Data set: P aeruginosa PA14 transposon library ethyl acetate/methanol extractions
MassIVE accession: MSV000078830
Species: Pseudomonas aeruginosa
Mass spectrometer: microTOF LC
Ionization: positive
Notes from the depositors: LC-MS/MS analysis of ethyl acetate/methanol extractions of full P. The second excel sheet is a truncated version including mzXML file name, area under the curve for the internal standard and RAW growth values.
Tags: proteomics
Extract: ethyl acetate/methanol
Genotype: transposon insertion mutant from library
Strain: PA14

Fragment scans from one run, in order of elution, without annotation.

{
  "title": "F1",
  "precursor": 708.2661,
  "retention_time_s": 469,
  "peaks": [[163.110,37],[249.190,40],[278.128,35],[279.119,102],[294.129,102],[308.140,42],[315.062,54],[317.041,62],[318.058,69],[319.034,79],[333.057,95],[335.063,39],[361.082,46],[383.081,46],[400.088,35],[405.008,46],[415.110,55],[417.110,92],[433.123,75],[434.116,51],[461.059,54],[465.054,38],[479.117,63],[595.149,36],[611.172,50],[651.203,183],[652.202,39],[653.203,93],[654.185,43],[667.234,999],[668.241,369],[669.234,397],[670.236,163],[671.225,50],[685.258,51],[706.514,49]]
}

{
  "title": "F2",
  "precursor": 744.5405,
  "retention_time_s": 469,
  "peaks": [[122.100,35],[161.098,38],[177.092,76],[189.090,51],[205.087,422],[206.094,32],[207.135,30],[223.101,135],[233.084,153],[251.092,999],[252.090,86],[262.145,68],[269.102,277],[270.110,82],[290.150,30],[308.154,107],[309.146,33],[403.201,42],[458.261,32],[460.268,57],[463.224,109],[518.272,59],[519.277,45],[520.282,45],[523.244,40],[574.330,37],[575.355,150],[611.801,30],[630.403,105],[632.409,81],[633.420,35],[635.377,69],[687.477,202],[742.525,354],[744.538,526]]
}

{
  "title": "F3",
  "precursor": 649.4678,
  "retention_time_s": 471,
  "peaks": [[149.062,31],[167.065,49],[177.053,35],[195.061,80],[211.057,42],[213.076,372],[231.078,40],[305.175,33],[311.078,35],[313.082,38],[322.158,40],[365.191,42],[378.215,32],[406.223,32],[423.199,101],[477.315,90],[535.323,252],[536.328,62],[537.332,98],[589.442,94],[590.430,33],[647.448,999],[649.462,972]]
}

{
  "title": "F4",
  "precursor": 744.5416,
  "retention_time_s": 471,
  "peaks": [[159.080,40],[177.092,64],[187.078,146],[189.089,54],[205.085,300],[215.072,72],[216.132,44],[223.097,131],[233.081,381],[234.151,58],[244.134,43],[251.092,999],[252.096,114],[262.141,54],[269.102,923],[270.100,100],[272.129,52],[290.141,65],[291.089,50],[306.129,70],[308.150,229],[309.152,38],[381.227,54],[403.202,92],[460.263,86],[461.265,45],[463.227,100],[515.330,74],[572.385,80],[575.354,221],[632.413,54],[684.516,109],[685.517,42],[687.481,217],[742.523,245],[744.539,642]]
}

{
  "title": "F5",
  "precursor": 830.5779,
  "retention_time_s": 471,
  "peaks": [[127.072,112],[130.166,121],[191.089,107],[208.104,196],[231.104,190],[241.078,150],[242.152,164],[243.137,109],[259.100,144],[260.163,219],[261.161,112],[270.146,104],[277.102,377],[286.063,107],[288.157,153],[289.161,227],[295.113,397],[304.153,101],[306.171,282],[307.170,193],[316.154,187],[332.157,164],[334.161,458],[337.132,101],[339.113,98],[352.184,167],[356.151,124],[415.052,98],[546.282,127],[598.415,101],[657.410,101],[658.418,135],[659.448,155],[770.549,227],[828.553,282],[830.572,999]]
}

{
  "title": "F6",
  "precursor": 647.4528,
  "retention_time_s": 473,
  "peaks": [[121.066,49],[147.050,32],[175.043,56],[184.070,26],[193.049,46],[194.056,22],[205.200,21],[211.059,171],[212.062,76],[213.074,131],[222.158,41],[229.073,56],[255.151,22],[267.182,24],[286.135,28],[287.150,26],[302.182,22],[304.153,20],[325.209,26],[350.182,20],[363.172,44],[364.199,29],[372.112,19],[378.227,31],[423.194,44],[424.178,21],[431.308,26],[474.289,74],[475.303,112],[535.327,190],[536.322,52],[537.338,44],[587.429,99],[588.421,29],[589.432,47],[647.450,999]]
}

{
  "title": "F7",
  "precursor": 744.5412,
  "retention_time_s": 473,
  "peaks": [[159.079,90],[177.088,48],[187.076,110],[189.090,94],[205.086,228],[215.067,50],[216.134,59],[223.099,94],[233.081,178],[234.155,49],[244.135,89],[251.091,537],[252.096,52],[262.147,58],[269.102,999],[270.103,45],[272.125,42],[280.150,45],[290.136,74],[305.172,44],[306.136,45],[308.150,166],[348.138,45],[403.204,78],[460.266,135],[463.227,131],[515.331,124],[572.387,164],[573.395,65],[575.358,117],[632.419,57],[684.514,165],[685.525,55],[687.485,115],[742.533,138],[744.539,668]]
}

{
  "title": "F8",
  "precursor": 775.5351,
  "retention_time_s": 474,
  "peaks": [[71.097,43],[105.029,81],[187.075,43],[207.131,45],[220.183,57],[223.162,81],[236.183,51],[260.164,75],[262.091,41],[269.102,75],[298.097,55],[309.114,45],[319.191,41],[335.220,53],[345.197,45],[365.075,49],[410.210,41],[422.776,57],[439.170,49],[445.672,61],[477.207,34],[477.326,67],[480.241,47],[533.258,134],[551.291,186],[552.271,59],[589.339,81],[608.352,55],[645.421,28],[646.405,61],[663.404,184],[664.412,107],[701.467,41],[772.601,51],[773.508,39],[775.530,999]]
}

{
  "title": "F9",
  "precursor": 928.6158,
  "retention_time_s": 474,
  "peaks": [[105.068,113],[235.155,107],[251.095,120],[263.165,150],[270.185,143],[280.167,170],[288.134,137],[303.167,110],[308.157,280],[310.179,153],[314.222,120],[321.187,230],[326.172,440],[327.178,166],[328.195,140],[336.158,127],[337.156,173],[344.186,796],[347.178,117],[349.172,173],[354.182,236],[372.183,463],[377.115,117],[390.188,873],[391.183,150],[408.191,240],[433.312,113],[539.322,110],[563.382,143],[674.402,113],[696.443,140],[758.458,183],[808.574,123],[868.584,283],[869.588,123],[928.607,999]]
}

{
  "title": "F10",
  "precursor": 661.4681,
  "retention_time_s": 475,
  "peaks": [[113.129,9],[133.069,15],[148.049,7],[151.075,37],[152.083,7],[161.062,11],[179.069,44],[189.061,13],[197.081,49],[198.083,10],[207.065,68],[208.066,18],[225.076,142],[226.077,33],[243.090,9],[322.124,8],[325.089,16],[361.249,7],[377.193,34],[378.211,8],[419.201,10],[437.213,51],[438.223,24],[477.320,8],[489.313,40],[533.860,7],[546.369,17],[549.340,175],[550.347,57],[563.555,8],[601.439,66],[602.441,18],[614.026,7],[658.506,36],[659.516,25],[661.466,999]]
}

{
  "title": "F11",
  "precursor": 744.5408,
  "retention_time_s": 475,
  "peaks": [[175.075,48],[177.089,95],[187.075,78],[205.087,230],[216.130,91],[217.114,84],[223.111,52],[233.083,107],[234.152,154],[244.138,86],[251.092,999],[262.146,125],[269.102,309],[270.106,44],[272.122,44],[280.158,95],[290.136,50],[291.095,46],[306.131,75],[308.148,222],[309.146,46],[348.128,48],[400.232,70],[403.211,76],[458.245,52],[460.269,101],[463.224,57],[489.316,79],[520.295,65],[572.390,141],[632.400,63],[684.513,170],[685.513,107],[687.474,95],[742.522,241],[744.540,893]]
}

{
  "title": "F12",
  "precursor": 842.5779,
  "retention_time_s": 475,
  "peaks": [[176.143,49],[179.087,32],[230.158,33],[254.155,266],[255.136,54],[272.168,154],[282.148,137],[283.153,55],[291.146,50],[297.096,51],[300.159,303],[301.163,110],[317.178,39],[318.169,303],[319.164,69],[328.153,152],[346.165,526],[347.165,149],[364.175,187],[365.171,66],[365.855,31],[386.152,37],[498.285,106],[499.281,66],[558.301,102],[588.356,34],[610.400,151],[611.413,66],[670.429,146],[671.429,44],[722.540,44],[723.540,33],[730.446,66],[782.545,126],[783.558,79],[842.574,999]]
}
